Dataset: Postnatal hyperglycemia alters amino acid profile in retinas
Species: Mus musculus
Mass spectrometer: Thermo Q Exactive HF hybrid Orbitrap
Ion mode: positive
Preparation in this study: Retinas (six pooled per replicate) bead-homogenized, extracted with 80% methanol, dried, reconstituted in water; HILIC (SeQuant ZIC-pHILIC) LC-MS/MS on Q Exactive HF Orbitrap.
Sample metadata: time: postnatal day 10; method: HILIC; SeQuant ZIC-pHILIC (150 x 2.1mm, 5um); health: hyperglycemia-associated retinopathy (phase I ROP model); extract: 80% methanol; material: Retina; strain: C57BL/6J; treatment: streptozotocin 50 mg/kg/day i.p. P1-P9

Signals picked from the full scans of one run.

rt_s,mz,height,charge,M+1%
730,430.0853,1.2e5,-,-
730,431.0724,1.1e5,-,-
730,713.1318,1.1e5,1,30
730,359.1685,8.7e4,-,-
730,347.0245,8.4e4,-,-
730,491.1193,8.0e4,-,-
730,211.9866,7.3e4,-,-
730,284.0524,5.6e4,-,-
730,491.1745,5.0e4,-,-
730,360.0603,4.9e4,-,-
730,551.2302,4.5e4,-,-
732,298.1005,4.0e5,1,11
732,318.1767,3.0e5,1,15
732,275.0522,2.6e5,-,-
732,342.0692,2.3e5,-,-
732,277.1157,1.9e5,-,-
732,395.1087,1.7e5,-,-
732,309.1287,1.6e5,-,-
732,378.0709,1.5e5,-,-
732,487.1544,1.5e5,-,-
732,252.1074,1.5e5,-,-
732,259.0920,1.3e5,-,-
732,422.0355,1.2e5,-,-
732,97.0289,7.2e4,-,-
732,511.0963,6.8e4,-,-
732,168.0653,6.6e4,-,-
732,536.0788,6.6e4,-,-
732,249.0630,6.6e4,-,-
732,132.1046,5.6e4,-,-
732,264.0392,5.3e4,-,-
732,213.0867,5.1e4,-,-
732,405.0092,4.2e4,-,-
732,145.0607,3.7e4,-,-
733,112.0509,3.3e5,-,-
733,70.0658,1.3e5,-,-
733,138.0549,1.1e5,-,-
733,164.0551,8.7e4,-,-
733,451.2142,5.8e4,-,-
733,123.0405,3.6e4,-,-
735,177.1000,3.8e5,1,5
735,423.0786,1.9e5,-,-
735,276.0335,1.4e5,-,-
735,200.1026,1.3e5,-,-
735,115.0869,1.1e5,-,-
735,290.0197,1.0e5,-,-
735,387.1383,1.0e5,-,-
735,819.1250,7.6e4,-,-
735,213.0397,7.5e4,-,-
735,216.0141,6.7e4,-,-
735,142.0498,5.8e4,-,-
735,160.0732,5.7e4,-,-
735,150.0340,5.2e4,-,-
735,130.0976,5.1e4,-,-
735,445.0602,4.2e4,-,-
735,509.1366,4.1e4,-,-
735,233.9144,3.9e4,-,-
736,204.0864,4.7e5,-,-
736,351.1981,1.5e5,-,-
736,245.5621,1.4e5,2,17
736,432.2197,1.1e5,-,-
736,188.0551,9.6e4,-,-
736,216.6132,6.1e4,-,-
736,96.0449,4.0e4,-,-
737,114.0553,1.4e5,-,-
737,159.0394,8.2e4,-,-
737,158.0922,4.2e4,-,-
738,234.0246,2.4e5,-,-
738,186.0774,2.1e5,-,-
738,159.0405,1.3e5,-,-
738,133.0971,1.1e5,-,-
738,482.1979,4.8e4,-,-
740,292.1022,6.9e4,-,-
740,319.1190,6.4e4,-,-
740,387.1900,4.9e4,-,-
740,130.9665,4.5e4,-,-
740,205.0297,3.9e4,-,-
740,116.1073,3.9e4,-,-
741,615.1546,3.8e5,1,20
741,324.0586,2.5e5,1,9
741,305.1449,2.5e5,-,-
741,176.0597,2.4e5,-,-
741,630.0709,1.4e5,1,21
741,239.0310,1.2e5,-,-
741,212.1500,5.3e4,-,-
741,214.0140,4.7e4,-,-
742,198.0846,4.4e5,1,6
742,336.1395,3.5e5,1,16
742,176.1442,2.4e5,-,-
742,260.0526,1.3e5,-,-
742,257.0416,7.6e4,-,-
742,443.1341,7.1e4,-,-
742,227.0633,6.6e4,-,-
742,274.0918,5.6e4,-,-
742,297.0341,4.8e4,-,-
742,275.0802,4.2e4,-,-
742,171.0052,3.7e4,-,-
743,360.1495,1.2e5,1,20
743,250.0930,1.1e5,-,-
743,180.0444,6.5e4,-,-
743,637.1366,5.7e4,-,-
